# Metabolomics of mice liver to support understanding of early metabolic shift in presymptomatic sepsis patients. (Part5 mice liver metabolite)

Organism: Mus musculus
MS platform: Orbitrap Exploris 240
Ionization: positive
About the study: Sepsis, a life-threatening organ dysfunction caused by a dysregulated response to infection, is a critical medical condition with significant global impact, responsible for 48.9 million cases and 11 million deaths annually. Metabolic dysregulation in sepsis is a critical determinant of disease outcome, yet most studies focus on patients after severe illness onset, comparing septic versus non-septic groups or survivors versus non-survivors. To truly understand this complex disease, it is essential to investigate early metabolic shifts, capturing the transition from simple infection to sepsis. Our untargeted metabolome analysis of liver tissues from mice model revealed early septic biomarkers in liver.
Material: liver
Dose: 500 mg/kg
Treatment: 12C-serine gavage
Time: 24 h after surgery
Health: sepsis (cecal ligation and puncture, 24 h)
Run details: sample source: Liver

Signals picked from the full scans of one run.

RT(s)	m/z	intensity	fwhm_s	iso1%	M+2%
426	870.468	9.9e5	3	-	-
426	870.267	9.8e5	3	-	-
426	705.224	7.4e5	3	-	-
426	870.064	7.0e5	4	-	-
426	770.700	6.7e5	3	-	-
426	706.559	6.6e5	3	-	-
426	654.731	6.1e5	3	88	-
426	847.266	5.9e5	3	-	-
426	706.308	5.9e5	3	-	-
426	768.970	5.8e5	3	-	-
426	706.474	5.8e5	3	-	-
426	705.058	5.8e5	4	-	-
426	870.668	5.5e5	3	-	-
426	939.851	5.3e5	3	-	-
426	706.392	4.9e5	5	-	-
426	847.569	4.7e5	3	-	-
426	621.394	4.5e5	3	-	-
426	772.607	4.4e5	3	-	-
426	661.194	4.4e5	3	-	-
426	664.331	4.2e5	3	-	-
426	939.742	3.6e5	4	-	-
426	770.789	3.3e5	4	-	-
426	661.394	2.6e5	3	-	-
426	771.150	2.3e5	4	-	-
426	770.972	1.6e5	3	-	-
427	708.933	1.1e6	3	63	-
427	511.328	8.1e5	3	-	-
427	684.131	7.9e5	3	-	-
427	88.021	6.6e5	3	-	-
427	620.009	6.1e5	3	-	-
427	748.386	5.1e5	4	42	-
427	845.767	4.9e5	3	-	-
427	683.881	4.8e5	3	128	-
427	785.187	3.9e5	3	-	-
427	227.128	2.5e5	5	-	-
427	101.060	1.9e5	11	-	-
427	824.186	1.8e5	3	-	-
427	566.299	1.4e6	3	-	-
427	401.174	1.0e6	3	-	-
427	758.275	9.9e5	3	-	-
427	698.908	8.8e5	3	85	-
427	838.445	6.7e5	3	-	-
427	615.224	6.6e5	3	-	-
427	729.600	6.5e5	3	70	-
427	615.654	5.1e5	3	-	-
427	517.397	4.9e5	3	-	-
427	86.096	3.9e5	7	-	-
427	764.403	3.7e5	5	-	-
427	752.679	3.1e5	3	-	-
427	910.127	2.8e5	3	-	-
427	776.423	2.5e5	5	-	-
427	163.133	1.6e5	175	-	-
428	860.909	1.5e6	3	16	-
428	717.427	1.5e6	3	-	-
428	593.329	1.2e6	3	-	-
428	615.367	1.1e6	3	-	-
428	861.512	1.0e6	3	-	-
428	860.711	9.4e5	3	56	-
428	615.511	9.3e5	3	-	-
428	758.108	8.7e5	3	90	-
428	720.097	7.2e5	3	68	-
428	533.341	7.1e5	3	-	-
428	719.928	6.5e5	3	99	-
428	796.788	5.9e5	3	78	-
428	758.608	5.6e5	3	-	-
428	146.117	5.5e5	7	-	-
428	821.205	4.6e5	3	158	-
428	909.928	3.9e5	3	-	-
428	759.798	2.7e5	3	-	-
428	429.308	2.3e5	3	-	-
429	555.356	7.4e5	3	-	-
429	219.138	6.7e5	3	-	-
429	229.143	6.0e5	4	-	-
429	301.162	6.0e5	3	-	-
429	844.798	5.2e5	3	81	-
429	335.134	4.9e5	3	-	-
429	740.553	3.4e5	3	-	-
429	750.741	1.5e6	3	-	-
429	688.371	1.2e6	4	-	-
429	229.227	9.2e5	3	-	-
429	844.332	7.2e5	3	-	-
429	724.400	6.2e5	3	-	-
429	765.081	5.8e5	3	-	-
429	860.337	5.3e5	3	-	-
429	807.202	4.1e5	3	-	-
429	752.073	3.7e5	3	-	-
429	697.896	3.6e5	5	-	-
429	753.181	3.3e5	5	-	-
429	173.117	2.8e5	4	-	-
429	171.138	2.3e5	106	-	-
429	116.986	1.6e5	59	-	-
430	750.184	1.2e6	3	203	-
430	688.472	1.1e6	3	-	-
430	764.745	1.0e6	4	-	-
430	844.206	1.0e6	3	-	-
430	844.081	9.9e5	3	-	-
430	332.197	9.5e5	3	-	-
430	675.267	8.8e5	3	102	-
430	843.957	8.6e5	5	91	-
430	764.634	7.7e5	3	113	-
430	688.572	7.2e5	3	-	-
430	688.271	6.6e5	3	-	-
430	777.420	6.2e5	5	-	-
430	577.367	5.7e5	3	-	-
430	764.524	4.9e5	3	216	-
430	688.672	4.8e5	4	-	-
430	151.112	4.5e5	5	-	-
430	169.122	4.3e5	4	-	-
430	843.831	4.2e5	3	-	-
430	752.184	3.2e5	3	-	-
430	756.176	3.1e5	4	99	-
430	761.418	3.0e5	3	-	-
430	964.522	2.8e5	4	-	-
430	149.023	2.7e5	3	-	-
430	702.380	2.4e5	4	-	-
430	698.148	2.2e5	3	-	-
431	576.211	9.2e5	3	-	-
431	811.468	8.7e5	4	106	-
431	554.229	7.1e5	3	-	-
431	865.472	6.2e5	3	101	-
431	227.175	6.1e5	3	-	-
431	599.381	5.9e5	3	-	-
431	378.239	5.9e5	3	-	-
431	716.612	5.3e5	3	67	-
431	808.448	5.0e5	3	-	-
431	699.681	4.7e5	4	-	-
431	753.072	4.6e5	3	-	-
431	699.780	4.4e5	3	-	-
431	688.887	4.4e5	3	-	-
431	806.188	4.3e5	4	-	-
431	716.722	4.2e5	3	-	-
431	321.131	4.0e5	3	-	-
431	107.085	3.8e5	7	-	-
431	806.059	3.4e5	4	-	-
431	223.130	3.3e5	5	-	-
431	860.465	3.2e5	3	-	-
431	782.457	2.1e5	3	-	-
431	81.070	2.0e5	3	-	-
431	696.390	1.3e6	3	74	-
431	959.953	1.1e6	3	-	-
431	685.968	1.0e6	3	-	-
431	733.175	9.7e5	3	-	-
431	958.950	7.8e5	3	-	-
431	777.310	7.4e5	3	-	-
431	685.254	7.2e5	3	-	-
431	782.786	7.1e5	5	-	-
431	811.300	6.9e5	3	153	-
431	732.951	6.7e5	3	107	-
431	733.062	6.4e5	3	-	-
431	686.112	6.2e5	3	-	-
431	782.618	5.7e5	3	84	-
431	824.694	4.9e5	3	-	-
431	695.831	4.7e5	3	-	-
431	716.833	4.4e5	3	-	-
431	808.615	3.9e5	3	-	-
431	921.644	3.9e5	3	-	-
431	790.096	3.8e5	5	-	-
431	659.956	3.6e5	3	-	-
431	939.340	1.9e5	3	-	-
432	672.183	1.2e6	3	-	-
432	839.980	1.1e6	5	59	-
432	672.785	1.1e6	3	-	-
432	698.412	7.6e5	4	101	-
432	806.439	7.2e5	3	-	-
432	710.988	6.7e5	3	-	-
432	921.502	6.4e5	3	-	-
432	789.985	6.4e5	3	-	-
432	806.564	5.8e5	3	-	-
432	789.763	5.8e5	3	-	-
432	806.314	5.6e5	3	-	-
432	921.786	5.5e5	3	-	-
432	710.888	5.3e5	3	-	-
432	560.487	5.0e5	3	71	-
432	843.221	5.0e5	3	-	-
432	560.654	5.0e5	3	-	-
432	621.394	4.7e5	3	-	-
432	899.471	4.4e5	3	-	-
432	824.441	3.8e5	7	-	-
432	824.567	3.8e5	3	-	-
432	790.323	3.0e5	3	-	-
432	802.131	2.7e5	3	-	-
432	163.977	2.6e5	106	-	-
432	88.968	2.0e5	33	-	-
432	90.977	1.8e5	13	-	-
433	789.875	7.7e5	3	-	-
433	711.189	7.3e5	3	-	-
433	672.985	7.3e5	3	-	-
433	686.792	6.9e5	3	-	-
433	588.831	5.1e5	3	-	-
433	273.167	4.6e5	5	-	-
433	686.992	3.4e5	3	-	-
433	790.210	2.6e5	3	-	-
433	693.669	2.5e5	4	-	-
433	104.963	2.0e5	160	-	-
433	756.629	7.0e5	5	-	-
433	686.591	6.5e5	3	-	-
433	857.986	5.4e5	3	85	-
433	630.693	4.3e5	3	-	-
433	857.735	3.6e5	5	168	-
433	630.524	2.9e5	3	-	-
